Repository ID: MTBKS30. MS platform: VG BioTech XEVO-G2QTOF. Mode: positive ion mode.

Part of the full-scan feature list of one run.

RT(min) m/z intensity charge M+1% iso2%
0.95 84.044 5.3e2 - - -
1.36 244.080 2.2e2 - - -
1.36 100.039 6.0e1 - - -
1.38 82.029 2.8e2 - - -
1.39 84.045 1.4e2 - - -
5.47 123.079 9.5e1 - - -
5.52 449.239 7.5e1 - - -
5.79 169.086 1.3e3 - - -
5.82 487.268 5.3e2 - - -
5.82 1091.506 2.1e2 - - -
5.82 433.232 2.0e2 - - -
5.82 434.242 1.1e2 - - -
5.84 1090.478 2.5e2 - - -
5.84 469.246 2.2e2 - - -
5.84 1091.538 1.7e2 - - -
5.84 1092.484 9.3e1 - - -
5.85 301.181 3.8e2 - - -
5.85 488.263 2.0e2 - - -
5.85 451.251 1.5e2 - - -
5.85 549.213 7.6e1 - - -
5.90 567.212 1.9e2 - - -
6.89 266.159 1.1e2 - - -
6.94 171.082 2.8e2 - - -
